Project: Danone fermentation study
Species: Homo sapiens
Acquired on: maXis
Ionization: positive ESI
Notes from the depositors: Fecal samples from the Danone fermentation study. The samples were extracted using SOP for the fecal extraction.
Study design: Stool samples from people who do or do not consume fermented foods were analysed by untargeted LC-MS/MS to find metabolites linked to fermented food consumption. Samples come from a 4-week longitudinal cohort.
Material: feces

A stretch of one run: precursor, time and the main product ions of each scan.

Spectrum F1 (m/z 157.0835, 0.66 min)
strong (>30%): 125.004 157.084
medium (5-30%): 106.985 115.969 116.069 121.066 124.872 128.978 133.981 139.077 145.049 147.024 149.945
weak (<5%): 97.028

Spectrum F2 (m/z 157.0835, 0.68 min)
strong (>30%): 157.083
medium (5-30%): 106.997 125.003
weak (<5%): 74.935 93.069

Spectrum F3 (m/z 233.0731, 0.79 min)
strong (>30%): 109.065 134.062 181.049 196.090 206.994 210.946 215.023 215.091 231.220
medium (5-30%): 199.100 209.060

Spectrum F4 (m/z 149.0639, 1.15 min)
strong (>30%): 105.034
medium (5-30%): 116.011 131.051 135.051 135.110

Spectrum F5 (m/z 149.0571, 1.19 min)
strong (>30%): 149.060
medium (5-30%): 105.033
weak (<5%): 88.013 97.989 99.000 106.035 106.873 116.973 117.036 117.960 120.983 129.019 132.000 138.050

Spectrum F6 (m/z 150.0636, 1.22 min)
strong (>30%): 105.033 132.002 150.063
medium (5-30%): 95.050 122.013 135.102

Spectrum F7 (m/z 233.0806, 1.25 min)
strong (>30%): 233.079
medium (5-30%): 197.005 200.033 209.065 215.030 229.961
weak (<5%): 105.033 145.013 190.117 213.980 217.048

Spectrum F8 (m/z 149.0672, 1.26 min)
strong (>30%): 105.034
medium (5-30%): 84.961 95.041 116.001 122.021 130.934 131.999

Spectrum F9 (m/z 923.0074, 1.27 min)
strong (>30%): 677.975 789.993 923.015
medium (5-30%): 229.922 245.937 247.929 319.930 321.930 433.944 453.948 565.959 657.974 678.978
weak (<5%): 299.928

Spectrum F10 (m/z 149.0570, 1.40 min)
strong (>30%): 149.059
medium (5-30%): 105.033
weak (<5%): 80.949 106.962 132.015 132.044 147.080

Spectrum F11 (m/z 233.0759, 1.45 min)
strong (>30%): 233.078
medium (5-30%): 95.083 105.034 145.019 163.030 184.071 190.940 197.019 209.010 215.021 218.069 229.953
weak (<5%): 210.948

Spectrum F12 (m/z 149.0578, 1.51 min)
strong (>30%): 149.058
medium (5-30%): 105.032
weak (<5%): 95.049 106.980 117.092 120.079 125.009 130.995 132.006 135.103 140.043 146.039

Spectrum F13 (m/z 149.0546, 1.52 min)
strong (>30%): 105.033
medium (5-30%): 102.972 135.051

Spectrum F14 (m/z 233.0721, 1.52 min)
strong (>30%): 105.034 152.023 171.996 176.089 189.026 191.025 206.148 209.071 215.022
medium (5-30%): 95.046 197.012 201.036 214.991 228.033

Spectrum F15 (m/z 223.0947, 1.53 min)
strong (>30%): 223.096
medium (5-30%): 105.028 121.099 147.076 163.032 198.008 198.991 210.028
weak (<5%): 145.063 200.956

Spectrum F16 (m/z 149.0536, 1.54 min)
strong (>30%): 105.033
medium (5-30%): 77.030 107.047 121.026 122.020 135.055

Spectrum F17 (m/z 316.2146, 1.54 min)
strong (>30%): 149.059
medium (5-30%): 105.031 150.062
weak (<5%): 106.037 316.215

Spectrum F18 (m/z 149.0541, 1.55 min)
strong (>30%): 105.033
medium (5-30%): 77.033 98.978 106.034 107.084 129.999 131.085

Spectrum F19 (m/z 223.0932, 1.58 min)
strong (>30%): 223.096
medium (5-30%): 102.946 113.963 123.080 159.061 159.970 178.982 198.959 218.029
weak (<5%): 140.953 174.113 215.010

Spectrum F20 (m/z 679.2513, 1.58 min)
strong (>30%): 337.105 365.137
medium (5-30%): 262.121 338.107 366.137
weak (<5%): 197.116 213.044 320.981 333.912 365.066 387.915 399.071 467.092 510.932

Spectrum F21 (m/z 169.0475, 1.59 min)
strong (>30%): 141.054 169.049
medium (5-30%): 108.999 109.027 111.050 117.000 141.975 144.997 151.077 160.055
weak (<5%): 124.014 144.956

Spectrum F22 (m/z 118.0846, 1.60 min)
strong (>30%): 118.086
medium (5-30%): 94.943

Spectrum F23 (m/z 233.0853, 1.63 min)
strong (>30%): 105.033 125.098 156.136 161.031 176.972 179.013 194.982 197.014 209.040 218.066 220.101
medium (5-30%): 83.082 178.075 204.969

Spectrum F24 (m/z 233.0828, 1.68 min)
strong (>30%): 81.068 105.034 106.034 147.037 179.105 195.103 197.004 211.046 215.018 215.154 217.042 218.064

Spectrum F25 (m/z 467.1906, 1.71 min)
strong (>30%): 467.184
medium (5-30%): 84.962 152.054 198.996 223.091 248.113 252.925 315.067 322.068 330.820 331.077 392.297 415.319 417.059

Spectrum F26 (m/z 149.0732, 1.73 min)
strong (>30%): 105.034
medium (5-30%): 98.995 131.999 135.102

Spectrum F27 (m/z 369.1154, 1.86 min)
strong (>30%): 369.112
medium (5-30%): 204.025 310.114 310.910 320.085 321.120 367.142
weak (<5%): 104.035 117.092 215.979 219.212 290.109 295.092 349.132

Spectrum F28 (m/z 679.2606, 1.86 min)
strong (>30%): 337.106 365.135
medium (5-30%): 149.058 338.107 366.139
weak (<5%): 231.027 319.114 365.057 373.054 392.132 400.111 436.990 465.911 548.059

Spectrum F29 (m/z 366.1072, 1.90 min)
strong (>30%): 153.055 185.080 366.104
medium (5-30%): 85.028 125.058 184.021 194.088 237.023 259.038 291.042 294.087 327.074 330.953 347.165

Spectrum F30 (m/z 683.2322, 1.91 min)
strong (>30%): 337.104 338.105 366.139
medium (5-30%): 339.114 365.135
weak (<5%): 87.043 169.045 179.038 226.988 379.095 381.192 472.033 513.153 592.500

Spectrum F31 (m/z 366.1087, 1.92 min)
strong (>30%): 185.080 366.105
medium (5-30%): 125.059 139.037 145.046 153.054 167.072 262.046 271.032 294.092 301.059 303.044 347.159 354.264

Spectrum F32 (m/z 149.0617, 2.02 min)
strong (>30%): 149.059
medium (5-30%): 105.035
weak (<5%): 88.015 91.945 95.045 104.922 122.095 124.971 126.971 127.037 129.054 134.096 135.100

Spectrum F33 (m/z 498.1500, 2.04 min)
strong (>30%): 185.081 498.153
medium (5-30%): 87.043 133.047 153.054 154.065 167.070 170.057 186.083 227.091 281.106 317.129 403.090 406.131

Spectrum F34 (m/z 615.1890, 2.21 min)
strong (>30%): 337.105
medium (5-30%): 301.074 338.108
weak (<5%): 339.108

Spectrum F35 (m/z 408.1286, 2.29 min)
strong (>30%): 124.040 268.084 408.133
medium (5-30%): 99.043 106.026 107.032 149.187 150.066 164.031 166.048 229.119 248.094 250.069 372.135

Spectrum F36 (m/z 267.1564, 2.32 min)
strong (>30%): 267.158
medium (5-30%): 107.089 121.104 128.063 159.082 173.057 179.145 187.075 191.102 206.082 209.110 231.143
weak (<5%): 94.073 129.071

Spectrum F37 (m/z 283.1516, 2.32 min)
strong (>30%): 283.152
medium (5-30%): 168.032 265.141 268.077 281.130
weak (<5%): 131.078 173.035 205.124 207.135 224.105 240.276 247.237 256.079 266.721

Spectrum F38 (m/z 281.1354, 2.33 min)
strong (>30%): 281.135
medium (5-30%): 83.086 116.990 124.087 158.003 214.042 217.038 222.073 228.073 236.133 251.121 268.260 270.006 279.084

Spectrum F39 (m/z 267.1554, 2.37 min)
strong (>30%): 267.155
medium (5-30%): 167.037 186.216 200.041 207.064 208.075 209.116 212.977 216.023 224.253 245.038 249.106 252.038 256.922

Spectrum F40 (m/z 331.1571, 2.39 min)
strong (>30%): 149.059
medium (5-30%): 105.032 137.062 150.062 176.036 204.085 222.064 287.130
weak (<5%): 137.136 197.092 199.064 211.078 235.079 329.198

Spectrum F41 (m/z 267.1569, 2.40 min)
strong (>30%): 267.156
medium (5-30%): 184.077 187.029 219.080 249.148 250.082
weak (<5%): 99.042 101.025 166.926 185.084 186.918 209.119 215.017 244.019

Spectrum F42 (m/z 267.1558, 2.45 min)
strong (>30%): 267.154
medium (5-30%): 265.148
weak (<5%): 84.963 117.067 150.098 155.052 160.087 201.029 215.021 233.023 241.099 249.114 254.049 265.011

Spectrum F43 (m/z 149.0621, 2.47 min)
strong (>30%): 149.059
medium (5-30%): 105.033
weak (<5%): 93.071 106.025 117.048 118.941 135.102 141.985 143.004

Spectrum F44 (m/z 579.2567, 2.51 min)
strong (>30%): 265.143 337.104
medium (5-30%): 135.048 176.069 207.100 241.042 266.139 267.156 283.023 303.143 338.105 339.113 428.104 450.155

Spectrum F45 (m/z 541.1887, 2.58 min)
strong (>30%): 541.191
medium (5-30%): 205.045 329.081 337.104 479.189 507.501
weak (<5%): 315.056 373.917 469.279 497.960 498.499 523.259 524.274 539.259

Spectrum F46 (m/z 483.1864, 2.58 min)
strong (>30%): 205.088 207.103 481.260
medium (5-30%): 145.052 187.075 192.077 206.092 219.100 261.116 303.124 321.129 339.136 429.156 447.175

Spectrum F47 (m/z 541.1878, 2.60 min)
strong (>30%): 541.189
medium (5-30%): 156.017 181.048 329.083 337.115 366.056 377.102 380.129 456.991 461.948 481.169 481.203 507.495 507.997

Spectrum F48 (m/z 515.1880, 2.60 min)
strong (>30%): 515.193
medium (5-30%): 149.054 155.063 181.052 184.072 203.065 244.123 268.157 313.166 319.810 353.116 420.920 488.967 513.178

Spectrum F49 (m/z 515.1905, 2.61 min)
strong (>30%): 181.049 515.187
medium (5-30%): 182.051 199.062 209.077 261.073 293.129 325.086 343.101 361.117 513.167
weak (<5%): 214.154 334.917 443.094

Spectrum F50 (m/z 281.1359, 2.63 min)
strong (>30%): 281.136
medium (5-30%): 99.984 121.034 138.063 139.033 181.086 209.111 216.030 223.192 238.046 251.117 257.090 263.173 269.051

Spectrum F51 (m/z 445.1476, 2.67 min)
strong (>30%): 445.145
medium (5-30%): 127.041 195.099 206.090 260.134 261.091 263.089 287.108 289.101 307.217 325.083 381.139 398.455 424.208

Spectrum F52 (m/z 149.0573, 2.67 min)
strong (>30%): 149.059
medium (5-30%): 105.034 107.049
weak (<5%): 107.082 135.109 138.990

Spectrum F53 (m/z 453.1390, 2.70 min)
strong (>30%): 453.137
medium (5-30%): 168.068 185.082 193.047 254.049 262.125 286.092 333.000 335.123 347.136 347.171 387.134 391.131 435.333

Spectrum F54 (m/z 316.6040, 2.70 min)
strong (>30%): 149.059
medium (5-30%): 105.034 150.064 305.098
weak (<5%): 143.008 149.029 159.081 167.067 177.008 181.050 224.073 231.257 249.109 283.049

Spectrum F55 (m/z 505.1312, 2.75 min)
strong (>30%): 505.127
medium (5-30%): 133.102 137.058 137.096 191.082 191.132 209.151 251.121 267.145 299.061 337.100 387.939 465.046 494.252

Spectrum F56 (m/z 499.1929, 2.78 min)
strong (>30%): 499.195
medium (5-30%): 181.046 199.066 249.111 267.160 496.182
weak (<5%): 137.059 137.096 174.138 244.142 415.181 421.151 496.688 497.188

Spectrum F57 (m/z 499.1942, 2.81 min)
strong (>30%): 499.192
medium (5-30%): 496.686
weak (<5%): 97.031 133.078 137.061 176.998 188.074 319.052 337.086 410.720 415.132 487.191 489.662 496.264

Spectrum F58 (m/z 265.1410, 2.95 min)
strong (>30%): 265.143
weak (<5%): 102.092 127.106 135.085 145.063 159.098 171.007 174.062 182.040 223.103 245.065 246.068 259.070 263.070

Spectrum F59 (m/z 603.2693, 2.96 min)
strong (>30%): 245.069 263.080 415.161
medium (5-30%): 167.070 207.040 209.049 227.055 293.141 338.108 395.202 396.216 416.165 433.126 601.167

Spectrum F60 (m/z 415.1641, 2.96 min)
strong (>30%): 245.072 263.076 415.163
medium (5-30%): 113.060 184.067 209.047 211.166 227.059 264.081 319.157 397.140 401.123 413.126 413.212

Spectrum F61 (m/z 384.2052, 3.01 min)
strong (>30%): 384.205
medium (5-30%): 89.059 133.087 149.059 166.089 177.111 210.119 211.114 381.692 382.192
weak (<5%): 124.937 270.074 361.678 375.207

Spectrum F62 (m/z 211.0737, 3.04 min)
strong (>30%): 98.985 149.060 211.076
medium (5-30%): 105.039 115.057 116.998 150.064 153.067 155.085 165.070 166.075 175.145 183.082 189.028

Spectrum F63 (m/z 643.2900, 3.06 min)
strong (>30%): 211.076 311.127
medium (5-30%): 181.063 212.079 225.089 226.097 253.086 269.115 279.138 293.123 297.146 312.140 329.140 330.140

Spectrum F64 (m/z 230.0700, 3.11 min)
strong (>30%): 105.033 197.012 215.023 230.070
medium (5-30%): 95.050 106.037 149.059 150.063 160.991 163.027 179.000 181.039 207.052 225.065

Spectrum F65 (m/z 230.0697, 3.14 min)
strong (>30%): 105.034 215.022 230.069
medium (5-30%): 106.037 149.059 150.062 163.026 179.002 197.013 216.028
weak (<5%): 160.987 181.039 207.053 225.065

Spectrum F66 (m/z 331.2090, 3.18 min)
strong (>30%): 149.059 331.210
medium (5-30%): 329.192
weak (<5%): 105.033 112.082 160.948 167.061 216.088 217.026 263.968 273.071 285.285 287.023 297.178

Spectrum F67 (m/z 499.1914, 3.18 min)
strong (>30%): 151.038 499.194
medium (5-30%): 153.053 185.078 197.011 233.076 313.096 493.247
weak (<5%): 152.044 169.047 228.074 267.054 295.080 459.128

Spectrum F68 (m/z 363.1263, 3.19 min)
strong (>30%): 363.128
medium (5-30%): 151.077 177.004 182.160 183.039 195.069 207.069 213.092 239.004 275.030 282.102 297.151 324.092 335.098

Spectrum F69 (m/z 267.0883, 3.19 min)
strong (>30%): 85.065 94.076 139.114 160.082 171.020 179.002 186.058 204.094 215.022 231.152 232.141 250.141 255.802 265.140

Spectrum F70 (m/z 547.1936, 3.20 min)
strong (>30%): 337.103
medium (5-30%): 233.078 338.107
weak (<5%): 335.106

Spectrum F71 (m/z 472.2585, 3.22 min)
strong (>30%): 472.258
medium (5-30%): 89.059 133.085 188.103 232.128 461.263 469.253
weak (<5%): 210.120 233.077 261.109 263.121 265.139 469.753 470.257

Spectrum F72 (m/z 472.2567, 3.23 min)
strong (>30%): 472.257
medium (5-30%): 89.065 121.063 133.087 193.123 233.077 234.088 261.110 261.136 263.126 265.137 267.075 309.102 337.142

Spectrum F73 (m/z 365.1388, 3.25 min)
strong (>30%): 365.135
weak (<5%): 82.027 105.035 117.048 123.041 149.061 162.089 165.980 189.043 207.135 217.041 223.130 232.031 314.149

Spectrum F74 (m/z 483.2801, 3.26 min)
strong (>30%): 89.060 133.084 144.077 166.090 177.112 188.102
medium (5-30%): 87.047 113.058 134.092 155.099 185.068 210.117 232.127 243.150

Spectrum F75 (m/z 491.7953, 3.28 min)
strong (>30%): 89.058 124.082 133.085 173.109 177.115 178.073 188.109 221.134 233.074 243.148 249.091 279.116 279.159 489.258

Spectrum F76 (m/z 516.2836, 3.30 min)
strong (>30%): 211.169 516.283
medium (5-30%): 89.059 133.086 135.111 145.051 175.147 193.158 209.152 210.116 254.146 505.295 505.795 513.776

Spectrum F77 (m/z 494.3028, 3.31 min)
strong (>30%): 89.061 133.085 177.114 221.134
medium (5-30%): 80.056 124.079 134.088 149.056 155.097 164.105 178.112 199.124 233.076 243.149

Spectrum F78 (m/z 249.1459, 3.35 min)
strong (>30%): 249.146
medium (5-30%): 166.077 197.012 212.048 215.017 218.109 223.078
weak (<5%): 106.036 130.968 147.079 206.035 207.997 214.983 226.006

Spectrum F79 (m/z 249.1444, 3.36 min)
strong (>30%): 249.146
medium (5-30%): 110.037 129.049 148.003 193.049 197.009 215.021 216.022
weak (<5%): 93.071 111.081 121.066 139.071 181.052 247.056

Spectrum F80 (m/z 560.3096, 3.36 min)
strong (>30%): 560.308
medium (5-30%): 89.061 133.088 337.098 549.327 549.829 557.831 558.330
weak (<5%): 166.090 210.116 221.137 254.138 343.098 557.298

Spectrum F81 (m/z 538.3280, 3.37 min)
strong (>30%): 89.059 133.086 177.110 221.139
medium (5-30%): 80.055 102.066 124.076 199.122 210.112 243.151 287.192 337.102 397.235 535.287

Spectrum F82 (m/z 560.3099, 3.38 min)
strong (>30%): 560.310
medium (5-30%): 89.059 133.086 188.104 549.322 549.825 557.297 557.828 558.332
weak (<5%): 166.092 177.111 232.129 337.107 550.324

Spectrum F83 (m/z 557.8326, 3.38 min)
strong (>30%): 89.060 177.112 549.321 549.820 557.831
medium (5-30%): 133.088 149.056 188.094 210.118 254.141 276.153 337.108 546.834 547.346

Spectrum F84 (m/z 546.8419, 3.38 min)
strong (>30%): 337.103
medium (5-30%): 89.058 133.086 177.107 188.108 233.078 338.109
weak (<5%): 131.067 166.091 210.112 254.144 276.155 388.058 544.306

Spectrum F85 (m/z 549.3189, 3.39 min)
strong (>30%): 337.103
medium (5-30%): 89.059 133.086 233.077 338.107 549.319
weak (<5%): 87.042 144.079 166.090 188.104 232.133 254.141 345.006 365.117

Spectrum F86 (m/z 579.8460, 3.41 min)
strong (>30%): 89.059 133.085 177.111 232.130 267.156 571.337 571.835
medium (5-30%): 144.079 153.050 221.135 365.135 568.850 572.339 577.356

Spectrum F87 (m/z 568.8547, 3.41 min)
strong (>30%): 89.060 133.084 166.090 177.111 232.125 254.141
medium (5-30%): 102.068 188.103 199.125 221.139 317.702 538.801 560.841 567.299

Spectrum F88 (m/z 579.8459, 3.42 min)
strong (>30%): 89.061 120.082 133.083 155.100 177.111 337.104 569.364 571.331 577.291
medium (5-30%): 198.062 243.127 339.117 363.245 579.844

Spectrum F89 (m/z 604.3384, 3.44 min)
strong (>30%): 604.338
medium (5-30%): 89.060 144.077 232.134 289.105 337.105 342.199 593.349 601.330 601.863 602.360
weak (<5%): 133.084 188.102 594.357

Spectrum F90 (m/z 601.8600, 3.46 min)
strong (>30%): 90.067 121.026 134.087 177.111 199.121 210.124 243.152 290.104 295.108 337.105 338.099 571.330 593.339 601.862

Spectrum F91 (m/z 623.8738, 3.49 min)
strong (>30%): 89.056 166.091 221.143 254.143 267.157 468.252 469.250 593.335 615.358 615.867 622.032
medium (5-30%): 177.110 338.111 621.900
